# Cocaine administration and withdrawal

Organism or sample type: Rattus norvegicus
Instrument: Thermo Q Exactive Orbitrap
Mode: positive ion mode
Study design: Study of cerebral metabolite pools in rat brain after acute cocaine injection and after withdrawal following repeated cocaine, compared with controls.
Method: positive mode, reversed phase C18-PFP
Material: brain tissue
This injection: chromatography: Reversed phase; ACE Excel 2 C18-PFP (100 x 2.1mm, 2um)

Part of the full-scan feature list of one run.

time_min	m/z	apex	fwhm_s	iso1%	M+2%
3.07	970.4	4.7e4	9	-	-
3.07	969.9	4.7e4	7	-	-
3.07	765.4	4.6e4	14	-	-
3.07	965.2	4.6e4	2	-	-
3.07	867.0	4.4e4	9	-	-
3.07	764.8	4.3e4	10	-	-
3.07	782.8	4.3e4	2	-	-
3.07	923.2	4.2e4	2	-	-
3.07	904.1	4.0e4	4	-	-
3.07	644.0	3.7e4	2	-	-
3.07	289.0	3.4e4	2	-	-
3.07	660.4	3.2e4	2	-	-
3.07	987.6	3.2e4	5	-	-
3.07	943.0	3.1e4	4	-	-
3.08	778.1	1.1e5	3	-	-
3.08	736.9	1.1e5	4	43	28
3.08	780.4	6.1e4	5	-	-
3.08	322.2	5.5e4	2	37	-
3.08	773.7	4.6e4	3	-	-
3.08	837.1	4.3e4	8	-	-
3.08	627.4	3.8e4	4	-	-
3.08	550.4	3.7e4	4	43	-
3.08	862.0	3.5e4	4	-	-
3.08	803.1	3.2e4	9	-	-
3.08	988.1	3.1e4	3	-	-
3.08	776.6	7.9e4	5	-	-
3.08	720.4	6.6e4	4	54	-
3.08	788.4	6.2e4	4	-	-
3.08	796.6	5.1e4	3	-	-
3.08	998.9	4.8e4	5	-	-
3.08	831.6	4.7e4	4	-	-
3.08	633.2	4.0e4	3	-	-
3.08	974.4	3.0e4	6	-	-
3.09	811.1	1.1e5	3	-	-
3.09	332.3	7.9e4	2	-	-
3.09	676.4	6.1e4	2	-	-
3.09	820.9	4.1e4	4	-	-
3.09	725.4	3.1e4	6	-	-
3.09	278.3	3.1e4	3	-	-
3.10	981.4	1.3e5	4	-	-
3.10	766.5	6.3e4	4	-	-
3.10	459.3	3.6e4	2	-	-
3.10	621.3	4.4e4	5	-	-
3.10	790.2	4.1e4	5	-	-
3.10	669.9	3.5e4	4	-	-
3.10	806.5	3.3e4	6	-	-
3.10	634.3	3.1e4	2	-	-
3.10	847.8	3.1e4	5	-	-
3.11	795.1	9.8e4	2	77	-
3.11	731.1	9.4e4	3	-	-
3.11	931.5	6.8e4	3	-	-
3.11	747.1	5.9e4	3	-	-
3.11	819.0	5.0e4	3	-	-
3.11	822.2	4.2e4	4	-	-
3.11	735.4	4.0e4	3	-	-
3.11	144.3	3.8e4	8	-	-
3.11	600.3	3.3e4	3	-	-
3.11	810.0	3.2e4	2	-	-
3.11	957.2	3.0e4	4	-	-
3.12	817.2	7.4e4	4	-	-
3.12	750.3	7.1e4	4	-	-
3.12	877.6	6.4e4	4	45	-
3.12	275.2	6.3e4	2	-	-
3.12	764.3	6.0e4	3	-	-
3.12	802.7	5.8e4	2	-	-
3.12	619.9	5.4e4	4	-	-
3.12	803.7	5.3e4	7	-	-
3.12	194.6	4.7e4	3	-	-
3.12	675.0	4.3e4	3	-	-
3.12	536.9	4.1e4	2	-	-
3.12	668.9	3.8e4	4	-	-
3.12	807.9	3.8e4	4	-	-
3.12	858.1	3.2e4	2	-	-
3.12	976.2	1.4e5	3	-	-
3.12	774.4	1.2e5	2	51	-
3.12	819.5	6.3e4	2	-	-
3.12	585.4	5.5e4	5	-	-
3.12	772.1	5.3e4	2	-	-
3.12	637.2	5.2e4	2	-	-
3.12	640.6	4.3e4	4	-	-
3.12	644.4	4.3e4	4	-	-
3.12	797.6	3.8e4	11	-	-
3.12	948.1	3.7e4	3	-	-
3.12	836.0	3.4e4	6	-	-
3.13	823.0	1.1e5	4	-	-
3.13	608.8	8.9e4	8	-	-
3.13	853.2	7.3e4	3	-	-
3.13	611.0	6.6e4	3	-	-
3.13	968.6	4.9e4	3	-	-
3.13	622.0	4.6e4	2	-	-
3.13	658.6	4.6e4	4	-	-
3.13	878.2	3.7e4	5	75	-
3.13	783.6	3.5e4	7	-	-
3.13	935.5	3.5e4	4	-	-
3.13	545.8	3.4e4	3	-	-
3.13	958.1	3.1e4	2	-	-
3.14	976.9	1.1e5	4	29	-
3.14	828.3	9.1e4	2	73	-
3.14	763.4	8.8e4	6	-	-
3.14	659.5	5.8e4	4	-	-
3.14	817.6	5.7e4	4	-	-
3.14	969.2	4.1e4	5	-	-
3.14	778.5	3.7e4	4	-	-
3.14	481.4	3.6e4	4	-	-
3.14	686.8	3.5e4	3	-	-
3.14	657.8	3.4e4	2	-	-
3.14	866.5	3.1e4	4	-	-
3.14	823.8	1.4e5	2	76	-
3.14	785.4	9.9e4	3	64	-
3.14	378.2	8.5e4	3	-	-
3.14	798.4	8.5e4	2	-	-
3.14	629.1	7.1e4	2	-	-
3.14	638.9	5.4e4	4	-	-
3.14	703.0	4.6e4	2	-	-
3.14	849.6	4.5e4	3	-	-
3.14	636.7	4.3e4	6	-	-
3.14	693.6	4.2e4	2	-	-
3.14	375.5	4.1e4	3	-	-
3.14	565.4	3.7e4	4	-	-
3.14	656.5	3.3e4	3	-	-
3.14	837.8	3.1e4	7	-	-
3.15	752.8	1.4e5	3	-	-
3.15	454.9	1.4e5	2	-	-
3.15	138.3	9.6e4	2	-	-
3.15	171.0	8.2e4	3	-	-
3.15	702.6	7.3e4	3	-	-
3.15	925.5	7.0e4	3	-	-
3.15	659.7	6.5e4	4	-	-
3.15	637.8	6.2e4	2	-	-
3.15	348.2	5.7e4	2	-	-
3.15	717.4	5.4e4	2	-	-
3.15	745.4	4.9e4	4	69	-
3.15	984.6	4.9e4	5	-	-
3.15	961.9	4.9e4	2	-	-
3.15	156.1	4.7e4	2	-	-
3.15	660.6	4.7e4	2	-	-
3.15	834.2	4.2e4	2	-	-
3.15	670.4	3.9e4	3	-	-
3.15	705.4	3.7e4	2	-	-
3.15	709.7	3.6e4	4	-	-
3.15	890.4	3.4e4	2	-	-
3.15	948.8	3.4e4	4	-	-
3.15	734.5	3.3e4	14	-	-
3.15	882.6	3.3e4	5	86	-
3.15	870.0	3.1e4	2	-	-
3.15	834.7	3.1e4	3	-	-
3.16	694.9	1.1e5	3	28	-
3.16	773.2	1.0e5	5	-	-
3.16	605.9	1.0e5	4	-	-
3.16	734.0	8.2e4	2	-	-
3.16	768.9	7.9e4	3	-	-
3.16	748.1	7.8e4	4	-	-
3.16	805.5	7.7e4	4	-	-
3.16	906.6	7.6e4	2	57	-
3.16	686.2	6.3e4	4	-	-
3.16	920.7	6.3e4	4	-	-
3.16	710.2	5.5e4	2	-	-
3.16	505.6	5.1e4	1	-	-
3.16	780.3	5.0e4	3	-	-
3.16	608.0	4.9e4	2	-	-
3.16	864.0	4.4e4	3	88	-
3.16	892.6	4.3e4	4	-	-
3.16	680.2	3.8e4	8	-	-
3.16	632.4	3.8e4	3	-	-
3.16	588.4	3.3e4	3	-	-
3.16	695.5	7.1e4	6	-	-
3.16	799.2	6.3e4	3	48	27
3.16	773.7	6.0e4	2	-	-
3.16	723.7	5.1e4	7	-	-
3.16	909.3	4.8e4	8	-	-
3.16	782.6	4.5e4	2	-	-
3.16	781.5	4.4e4	2	-	-
3.16	771.7	4.3e4	4	-	-
3.16	346.3	3.8e4	2	-	-
3.16	850.9	3.5e4	6	-	-
3.16	971.1	3.4e4	3	-	-
3.16	226.2	3.2e4	4	-	-
3.16	479.3	3.2e4	5	-	-
3.16	298.2	3.1e4	3	-	-
3.16	512.0	3.1e4	2	-	-
3.17	830.2	5.7e4	5	-	-
3.17	717.9	5.1e4	2	-	-
3.17	685.5	5.0e4	7	-	-
3.17	789.8	4.6e4	3	-	-
3.17	648.6	4.5e4	3	-	-
3.17	304.2	4.1e4	2	-	-
3.17	860.0	3.8e4	3	-	-
3.17	936.5	3.5e4	7	63	-
3.17	502.2	3.0e4	3	-	-
3.18	293.2	1.1e5	2	-	-
3.18	206.2	4.2e4	5	-	-
3.18	294.2	3.9e4	2	-	-
3.18	594.4	3.9e4	4	-	-
3.18	715.6	3.9e4	3	-	-
3.18	754.8	5.7e4	3	-	-
3.18	614.5	5.3e4	4	-	-
3.18	95.3	5.2e4	5	-	-
3.18	172.2	5.1e4	8	-	-
3.18	708.5	4.7e4	2	-	-
3.18	733.4	4.5e4	3	-	-
